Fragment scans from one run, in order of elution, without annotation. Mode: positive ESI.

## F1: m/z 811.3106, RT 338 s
#Ion m/z,Abundance
105.0715,9
133.0633,8
148.9626,8
155.0256,8
166.1610,7
233.0220,7
353.6749,7
375.2125,7
396.1908,9
403.1733,7
410.1629,9
423.1364,7
425.1368,100
426.1393,25
427.1352,12
428.1467,14
429.1440,7
469.2644,7
478.0424,6
508.0809,7
596.9859,9
728.4594,7

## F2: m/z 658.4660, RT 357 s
#Ion m/z,Abundance
51.0087,7
154.9486,5
182.0895,7
233.2675,6
242.2871,11
243.2822,5
244.1986,6
244.2634,100
245.2679,24
246.2714,6
329.2543,11
372.9243,5
415.1914,5
429.1021,6
437.1961,22
438.1983,12
439.1955,6
508.9631,5
512.1342,6
521.1891,5
529.1201,6
641.0601,6

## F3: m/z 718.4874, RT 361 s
#Ion m/z,Abundance
119.0913,6
135.0795,5
151.0074,5
162.0533,5
196.0966,6
206.9860,5
256.2615,8
304.2854,100
305.2860,32
306.2809,5
325.7183,6
360.3942,5
397.9570,6
415.2192,6
437.1949,20
438.2013,8
439.2217,5
463.0106,5
511.3160,6
564.8206,5
575.5114,7
577.5074,10

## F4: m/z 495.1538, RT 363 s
#Ion m/z,Abundance
101.0216,10
104.1078,11
120.0522,10
120.0783,11
123.1143,9
175.0691,8
184.0694,8
228.1441,11
238.8048,9
277.0793,13
295.0934,9
303.1244,8
337.2711,10
358.3747,10
392.3424,11
401.1602,8
437.0912,7
437.1942,100
438.1977,39
438.2556,11
451.0612,9
493.4814,8

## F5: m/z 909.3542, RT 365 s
#Ion m/z,Abundance
119.0891,5
318.9943,3
426.8980,4
428.8718,4
436.6585,5
437.1936,100
437.3484,4
438.1976,21
439.1978,8
439.2503,4
454.1522,4
489.1291,4
491.1335,11
493.1401,4
494.1523,4
495.1511,18
496.1528,9
497.1512,12
499.1612,18
500.1759,4
867.1299,4
873.0992,4

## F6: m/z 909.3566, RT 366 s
#Ion m/z,Abundance
397.8461,3
435.3387,4
435.4797,3
437.1944,100
437.4315,4
438.1979,23
439.1960,7
471.1692,3
471.2339,3
478.2375,3
489.1305,5
491.1741,3
493.1424,5
495.1525,22
496.1551,9
497.1464,13
498.1490,5
499.1647,26
500.1625,4
509.1429,4

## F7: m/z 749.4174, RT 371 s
#Ion m/z,Abundance
119.0911,8
147.0638,7
184.0783,7
185.0762,7
195.0316,8
227.1987,6
264.2701,7
283.1715,7
292.9690,8
305.1064,7
335.2143,13
336.2195,7
415.2037,15
416.2204,9
437.1918,100
438.1942,40
441.2683,8
558.8358,7
605.5561,10
606.6497,7
607.5527,7
648.6263,7

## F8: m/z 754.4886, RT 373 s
#Ion m/z,Abundance
120.9840,8
135.0056,6
184.0712,11
190.9998,7
261.9491,7
265.2701,7
326.2819,9
356.0638,7
395.6763,6
419.1585,7
436.0399,7
436.4967,8
436.7085,9
437.1940,100
438.1992,55
439.1942,10
440.1966,8
449.2430,6
478.0420,6
583.2088,7
645.0228,7
694.5311,7

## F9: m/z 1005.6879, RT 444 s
#Ion m/z,Abundance
104.1059,20
184.0691,9
185.0737,10
265.7461,11
346.8772,9
500.4779,13
506.3646,10
524.3734,100
524.5073,15
524.7850,12
525.3737,30
526.0928,9
526.3566,15
546.3557,21
547.3585,17
548.3485,11
571.2827,9
614.3370,12
632.3224,9
646.6237,11
841.5242,8
870.5044,9

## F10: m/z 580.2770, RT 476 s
#Ion m/z,Abundance
109.1010,51
184.0744,35
194.9373,46
228.9190,39
274.1000,46
276.0782,41
282.3227,39
284.9575,38
303.1134,43
311.2625,37
321.2428,62
351.9044,50
406.9693,32
439.4079,34
445.1900,40
446.1930,40
487.3482,62
513.3404,33
543.2648,42
548.3455,37
562.2745,40
580.2772,100

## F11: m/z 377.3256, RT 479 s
#Ion m/z,Abundance
107.0469,71
111.0804,74
124.9939,65
151.0954,79
160.1081,58
176.9650,82
184.0706,68
185.0765,56
195.0965,79
196.0993,68
202.0282,86
207.0804,98
209.1049,68
226.1395,50
232.0699,79
245.1247,65
288.2354,70
294.1819,100

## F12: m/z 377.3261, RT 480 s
#Ion m/z,Abundance
95.0892,55
114.0882,65
133.0999,54
141.0730,53
151.0930,60
158.0672,43
182.0887,100
184.0773,74
194.0919,36
232.0942,31
261.7978,40
264.2706,46
265.3154,48
276.9445,32
287.0690,46
295.1922,48
349.2658,51
349.3290,62
374.2155,36

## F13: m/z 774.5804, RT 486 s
#Ion m/z,Abundance
84.9115,12
107.9663,16
138.0570,16
161.0766,13
176.0884,12
184.0505,13
184.0760,100
185.0785,21
264.2675,14
265.2509,15
265.2962,16
280.2927,12
282.2820,15
313.2710,24
342.3204,12
443.4058,12
538.3424,15
563.5463,13
576.5744,13
633.6587,13
635.6067,14
738.4133,13

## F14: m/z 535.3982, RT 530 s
#Ion m/z,Abundance
98.9820,5
125.0139,6
133.0856,6
135.0795,7
139.1013,6
142.0238,6
147.0929,6
155.0107,6
159.0810,8
202.1102,6
204.1303,6
282.2849,6
313.1841,7
366.3712,11
397.3690,100
398.3768,15
416.2454,5
417.2315,7
441.4444,6
477.3438,6
519.3213,7
529.8568,6

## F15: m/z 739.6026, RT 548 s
#Ion m/z,Abundance
164.0082,8
184.0743,72
185.0763,15
186.0795,4
275.8143,3
381.2979,100
382.2994,32
383.3045,4
384.1995,4
556.5060,7
557.4983,5
558.4832,9
559.4985,4
575.6341,3
599.5026,5
601.5214,3
603.5306,4
680.5000,3
682.4756,9
683.3965,3
683.4966,7
735.5807,5

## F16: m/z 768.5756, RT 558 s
#Ion m/z,Abundance
120.9662,21
164.0111,21
184.0738,85
204.0876,37
216.1919,19
273.2480,22
341.3125,19
568.1220,19
597.9802,20
623.5040,41
624.5176,49
625.5120,74
627.5317,100
628.5485,35
630.5618,19
697.4665,24
709.5037,31
756.5344,19
761.5933,28
764.5286,35
766.5627,33
768.5863,64

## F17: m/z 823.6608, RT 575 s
#Ion m/z,Abundance
89.0605,10
121.0650,9
124.0845,9
143.0801,10
184.0734,58
224.0997,10
264.2696,9
277.9846,12
325.2775,9
423.3247,100
423.4390,10
424.3296,35
441.3354,12
464.3491,13
641.6049,11
683.5686,10
686.4197,9
687.5920,10
756.5608,10
764.6000,18
765.5510,14
768.5709,12

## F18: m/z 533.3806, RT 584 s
#Ion m/z,Abundance
122.1084,11
148.1583,11
171.1148,10
171.9349,9
176.0965,12
177.0924,12
195.0991,13
221.1073,10
225.2589,9
226.1280,11
234.2315,11
257.1170,9
260.2663,13
282.2851,23
295.1673,13
298.8481,10
341.2924,11
490.3778,9
531.3636,9
531.4186,10
531.4722,10
533.3794,100

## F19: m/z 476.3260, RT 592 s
#Ion m/z,Abundance
91.0544,13
118.9698,13
120.0853,26
123.1207,13
124.1374,11
137.0597,14
140.0699,14
145.0507,11
163.1102,11
209.1365,16
235.0500,25
236.1669,11
259.0613,11
284.8569,12
291.1134,100
291.1756,16
292.1230,12
311.2942,11
347.1745,82
348.1820,16
402.1874,12
473.2553,11

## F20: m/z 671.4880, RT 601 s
#Ion m/z,Abundance
109.1013,17
119.0872,15
139.1134,14
177.1057,12
203.1297,12
215.1681,16
231.1024,14
264.2689,26
265.2694,13
272.1527,14
283.2882,20
312.2965,12
322.2805,13
337.2715,16
338.2762,13
339.2859,29
353.2693,16
391.2451,12
467.4194,13
610.3929,12
669.4764,15
671.4845,100

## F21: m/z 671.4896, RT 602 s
#Ion m/z,Abundance
82.0762,15
87.0440,12
101.0577,12
113.0990,11
115.0758,12
119.0859,17
135.1168,11
177.0872,18
178.0981,16
282.2832,21
284.2629,12
291.2239,13
319.2223,15
321.2357,16
337.2715,17
339.2945,31
384.3827,12
513.2565,11
537.5364,12
598.5225,13
615.5416,16
671.4841,100

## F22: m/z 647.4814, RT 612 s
#Ion m/z,Abundance
59.8892,13
97.0983,12
117.0564,17
121.1085,13
131.0824,15
151.1002,17
173.0807,15
184.0748,24
199.8893,14
217.1578,15
252.2763,22
264.2706,79
307.1879,14
313.2695,15
333.2172,13
335.2071,14
336.2197,12
387.1810,15
393.0193,15
590.3542,13
645.4668,38
647.4857,100

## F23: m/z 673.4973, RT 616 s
#Ion m/z,Abundance
107.0880,15
117.0866,25
119.0826,15
157.1217,28
206.1375,15
215.1667,15
285.1691,16
290.2572,15
335.2175,23
339.2845,18
391.2425,31
430.2863,20
438.3965,18
511.3834,17
572.4761,18
589.4709,15
603.4056,18
618.5323,18
670.4738,15
670.5590,15
671.4850,79
673.4993,100

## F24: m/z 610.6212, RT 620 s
#Ion m/z,Abundance
109.0989,13
111.1160,14
161.1258,15
218.7454,13
249.1496,13
282.2802,40
290.7245,13
298.3733,14
299.3055,45
309.3253,18
310.3090,100
311.2555,14
311.3098,27
313.2733,28
327.3398,29
328.3373,20
369.3588,12
442.3090,13
465.4130,13
550.3251,12
565.5656,29
573.9606,15

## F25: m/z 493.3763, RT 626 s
#Ion m/z,Abundance
133.0930,9
147.1146,8
210.0920,10
249.0996,8
253.0415,21
266.7874,9
291.1079,8
309.1049,10
365.0698,8
365.1693,13
366.1659,9
405.3267,100
406.3270,26
407.3290,19
421.2406,8
433.3211,87
434.3222,48
435.3325,9
451.3326,39
452.3381,14
453.3488,10
493.3836,10

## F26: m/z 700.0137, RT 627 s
#Ion m/z,Abundance
79.9843,5
115.0783,4
117.0912,5
123.1142,8
157.1203,10
158.1217,5
175.1343,7
177.1165,8
184.0741,100
203.1239,7
215.1473,4
229.1419,5
233.1740,8
239.2380,5
259.1703,5
273.2070,7
337.2686,8
385.2929,5
447.3325,6
453.3690,5
643.5249,4
685.5704,6

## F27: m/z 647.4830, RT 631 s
#Ion m/z,Abundance
104.9956,8
119.9472,8
121.0995,8
127.1250,10
158.1017,9
209.0985,9
258.2198,8
262.2529,13
264.2665,24
265.2663,14
277.2163,10
327.2474,9
333.2093,16
335.2110,13
336.2262,15
337.2331,10
393.2705,8
483.8384,8
521.3866,8
560.5233,8
645.4639,19
647.4831,100

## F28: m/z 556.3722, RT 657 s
#Ion m/z,Abundance
133.0940,64
141.1252,57
168.1040,62
177.1180,90
189.1228,55
218.9165,62
227.2054,58
233.1861,50
239.1583,100
247.0555,58
263.0670,55
264.2742,51
283.2678,63
284.2740,55
300.2932,98
310.3135,58
415.3341,55
417.3459,54
430.3475,72
534.7927,61
552.6378,61
554.5507,91

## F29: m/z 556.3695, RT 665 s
#Ion m/z,Abundance
87.0428,100
101.1094,65
133.0943,64
138.0903,56
141.0871,52
201.1815,66
203.0410,56
218.8454,63
243.2113,57
301.1060,61
311.2958,52
315.2806,52
370.0508,65
371.2333,60
445.3789,61
458.4068,56
509.4297,62
514.4041,58
535.1364,54
540.2991,53
554.4635,53
554.5598,93

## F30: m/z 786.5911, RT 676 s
#Ion m/z,Abundance
87.0452,8
146.9834,22
152.8799,8
157.1208,13
177.1162,9
183.9590,9
184.0740,100
185.0776,11
186.0780,9
203.1267,8
206.1363,9
216.9357,8
273.2096,8
339.2896,8
350.2405,8
542.5068,10
599.5021,8
605.5067,9
747.4930,9
782.5964,15
784.5892,16
786.5967,17

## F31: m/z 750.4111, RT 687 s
#Ion m/z,Abundance
87.0452,12
118.0937,12
145.0847,10
156.0970,10
175.1273,11
175.1510,11
183.9538,13
184.0712,27
185.0701,12
410.3345,10
429.4002,10
492.4585,10
606.5619,14
653.3158,11
656.5513,9
709.3845,100
710.3846,27
711.3842,24
712.3831,21
747.4838,9
747.8674,11
748.5196,11

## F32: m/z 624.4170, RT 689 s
#Ion m/z,Abundance
117.0911,16
135.0820,10
205.1060,11
264.2711,16
265.2835,10
277.2187,10
313.2745,24
343.1340,9
439.2036,47
440.1994,11
495.2679,100
496.2708,37
496.3739,10
497.2730,11
551.3279,54
552.3267,45
553.3289,11
559.0162,9
589.4891,9
591.4990,11
607.3932,23
608.4004,23

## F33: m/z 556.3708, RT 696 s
#Ion m/z,Abundance
117.0888,93
133.0848,95
147.1291,95
177.1265,89
204.0735,77
205.1152,77
206.0605,72
226.9564,81
261.1742,72
272.2554,81
273.2518,81
283.2623,97
311.1681,100
311.2942,74
322.3634,100
414.0705,76
487.3795,99
512.9852,78
519.5162,74
539.2834,80
554.4857,74
554.5674,93

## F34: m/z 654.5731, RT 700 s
#Ion m/z,Abundance
86.9202,40
107.0844,39
109.1016,45
123.0861,40
123.1170,67
133.0868,43
137.1289,74
155.1400,39
189.1617,38
219.2085,43
245.2264,61
246.2321,38
251.2357,75
279.2272,68
282.2796,40
293.2977,38
340.2896,42
353.2668,100
601.5270,83
602.5256,47
617.5142,90
633.6285,38

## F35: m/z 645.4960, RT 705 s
#Ion m/z,Abundance
87.0442,14
147.1221,13
160.0833,11
233.1770,10
256.9640,10
281.2022,12
286.9920,12
295.1824,11
299.7491,14
300.2897,12
349.0064,11
353.2229,11
374.9817,10
418.2520,10
458.1863,12
473.0617,12
491.4084,10
512.9544,10
576.4909,10
577.4914,18
608.4191,100
645.4913,11

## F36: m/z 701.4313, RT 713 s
#Ion m/z,Abundance
109.0679,14
117.0932,29
123.1187,11
125.0029,12
147.1123,11
184.0733,60
190.0231,13
314.2018,12
355.0644,11
369.3365,12
496.2716,14
511.2649,11
569.3201,12
577.5112,24
578.5004,13
624.3925,18
631.4880,14
641.4134,11
645.3708,100
645.4622,18
646.3725,45
647.3809,39

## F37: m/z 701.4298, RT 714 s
#Ion m/z,Abundance
117.0993,7
125.1360,6
141.0964,6
157.1239,6
184.0735,44
228.1469,10
253.1851,6
255.2389,6
261.1802,6
337.9824,6
355.0710,9
369.3494,6
447.4701,6
495.8277,7
568.3206,12
569.3311,10
577.5060,7
645.3695,100
645.4691,6
645.9863,7
646.3698,60
647.3734,16

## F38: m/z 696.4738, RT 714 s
#Ion m/z,Abundance
135.0793,12
138.1532,12
149.1018,17
311.2938,12
349.3396,15
371.2214,12
378.9984,12
417.1537,14
456.2381,16
511.2592,90
512.2601,40
565.3254,13
567.3236,86
568.3211,36
569.3192,32
623.3899,100
624.3924,51
625.3942,33
631.4986,18
632.4854,12
645.5620,12
694.6359,14

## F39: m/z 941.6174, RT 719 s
#Ion m/z,Abundance
97.0647,17
115.0783,18
117.0928,14
125.0847,22
166.0963,17
175.1263,15
186.1178,23
200.1251,18
214.1331,21
253.1911,14
273.1919,17
313.2817,18
314.2837,19
340.2808,15
379.0444,16
578.5125,39
599.7650,19
604.4184,15
687.2089,14
821.6768,14
938.5967,19
941.6172,100

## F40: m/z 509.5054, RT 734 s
#Ion m/z,Abundance
57.9121,9
115.0713,10
128.0730,9
134.9987,8
148.9577,8
195.0069,9
217.1228,8
253.2678,9
254.2477,67
255.2482,28
263.0409,10
271.2818,9
273.0120,9
281.2939,9
281.3286,9
282.2792,100
283.2792,35
300.3203,10
303.1656,9
311.3152,9
374.0695,8
426.9680,9

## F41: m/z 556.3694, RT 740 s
#Ion m/z,Abundance
99.1184,58
117.0866,64
135.0009,58
145.0842,74
151.1002,63
173.0781,62
186.1272,63
200.1199,73
221.0151,61
226.9494,84
229.2079,63
233.1855,68
239.1517,88
253.8500,62
267.1641,56
273.1103,68
298.9161,60
327.1943,99
365.2021,67
371.2333,67
509.4015,78
554.4360,100

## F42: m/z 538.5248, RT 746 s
#Ion m/z,Abundance
93.0647,9
133.0860,9
135.0055,9
147.1097,9
175.0254,9
190.0174,8
225.1331,9
234.1184,8
252.2632,13
254.2493,9
264.2690,100
265.2711,37
266.2713,9
281.2965,9
282.2801,82
283.2816,19
299.0631,13
299.3091,21
300.3075,15
321.1528,9
495.3635,9
536.3234,9

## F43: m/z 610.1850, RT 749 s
#Ion m/z,Abundance
149.0458,24
221.0844,45
230.1443,11
239.0967,33
241.0906,10
266.9966,10
281.0517,28
285.0083,36
294.9558,10
299.0635,26
301.0604,9
310.3087,16
344.9811,11
347.0024,10
355.0703,100
356.0689,59
357.0676,25
400.9854,11
415.0419,14
416.0475,12
417.0438,12
418.9991,16

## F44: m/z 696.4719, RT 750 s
#Ion m/z,Abundance
101.0691,9
131.0956,9
198.8585,9
257.2334,11
264.2694,11
269.2531,11
311.2978,11
324.2369,9
359.1974,10
367.2136,11
369.3843,11
399.1737,8
529.4520,9
560.4993,100
561.5037,38
561.6244,9
562.5074,16
622.4169,9
632.5601,11
682.4894,9
693.4359,14
694.6274,17

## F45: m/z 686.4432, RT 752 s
#Ion m/z,Abundance
133.0839,10
157.1206,10
161.1327,12
199.1640,10
205.1074,9
219.1768,12
268.2524,9
269.2399,11
283.2542,10
304.3003,11
317.2128,10
319.2163,9
369.1357,9
385.3469,9
520.4926,9
560.5005,100
561.4979,25
562.4998,19
597.5652,9
681.3157,10
682.7257,9
684.5882,13

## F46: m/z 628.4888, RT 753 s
#Ion m/z,Abundance
96.0920,5
123.1118,3
163.1508,4
175.1424,3
245.2274,11
298.2463,4
313.2752,7
314.2793,5
332.3382,3
333.2920,4
337.2726,3
355.2842,6
514.5121,3
542.4975,3
556.7470,3
560.1583,4
560.3504,3
560.5022,100
560.9152,3
561.5031,41
562.5123,11
626.6019,3

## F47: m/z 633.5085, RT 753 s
#Ion m/z,Abundance
107.0818,12
163.1127,15
177.1104,11
227.1958,14
247.1112,12
250.2512,15
262.2545,13
264.2672,26
298.2497,12
312.2874,11
319.2746,13
321.2383,12
378.3179,12
418.2144,12
562.5109,57
563.5095,15
571.5250,11
573.4370,14
577.5094,12
631.4728,20
631.5771,16
633.5098,100

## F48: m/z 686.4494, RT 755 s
#Ion m/z,Abundance
137.0995,11
151.1029,10
157.1240,9
191.1868,8
195.1626,10
203.1381,10
207.1092,9
213.1924,8
278.1469,12
282.2731,10
344.3426,9
439.3423,8
553.3572,10
560.5039,100
561.5096,38
562.5010,11
562.5425,9
573.3760,8
575.4962,10
624.5792,10
643.4590,9
665.6066,9

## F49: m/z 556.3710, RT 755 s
#Ion m/z,Abundance
85.0984,46
133.0839,60
134.0903,74
137.1344,46
155.0132,47
215.1386,50
237.1978,51
242.2887,58
249.1532,61
255.2618,50
265.1700,49
270.2797,61
271.2480,50
282.2864,60
284.2604,48
301.1754,52
311.3086,70
326.1241,50
355.1980,50
473.3554,55
509.4438,68
554.5688,100

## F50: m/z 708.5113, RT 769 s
#Ion m/z,Abundance
87.0419,14
118.0908,13
156.1855,14
184.0688,16
292.3090,12
309.2835,13
327.2079,17
407.7108,14
439.2032,18
495.0926,12
495.2654,35
496.2672,21
510.5695,14
551.3282,71
553.3288,15
591.5324,17
607.3893,100
608.3939,34
609.3902,13
663.4511,80
664.4636,37
706.5670,15

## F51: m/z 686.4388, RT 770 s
#Ion m/z,Abundance
82.0740,3
101.0752,3
135.0537,3
207.1742,3
370.9453,3
467.1935,3
497.2691,4
498.2678,3
547.1022,3
547.7581,3
554.3384,7
560.5029,5
561.5090,4
575.5059,4
588.9096,3
611.4370,3
617.5150,4
623.9164,3
626.8245,3
665.4632,3
675.9214,3
686.4380,100

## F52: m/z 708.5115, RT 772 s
#Ion m/z,Abundance
115.0754,6
220.1294,6
403.2484,6
414.5031,6
439.2016,11
487.7609,6
495.2670,51
496.2689,32
497.2751,9
550.5635,8
551.3290,88
552.3337,23
552.6412,5
553.3336,16
591.5195,7
592.4976,7
607.3918,93
608.3962,46
609.4001,19
663.4547,100
664.4554,26
665.4607,21

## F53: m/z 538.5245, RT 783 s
#Ion m/z,Abundance
80.9651,10
119.0849,11
123.0481,12
131.0735,10
252.2762,16
253.2743,9
256.2629,10
264.2699,79
265.2719,36
265.9895,10
281.2917,10
282.1061,9
282.2787,100
283.2789,27
285.2991,10
286.8975,9
297.2932,11
299.3065,22
311.2943,9
378.3301,10
396.1749,9
522.5295,9

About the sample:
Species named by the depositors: Homo sapiens
Instrument: maXis
Preparation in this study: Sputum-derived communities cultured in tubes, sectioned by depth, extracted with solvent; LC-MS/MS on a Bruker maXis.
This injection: treatment: untreated; material: sputum culture section
Title: 3D WinCF Tubes
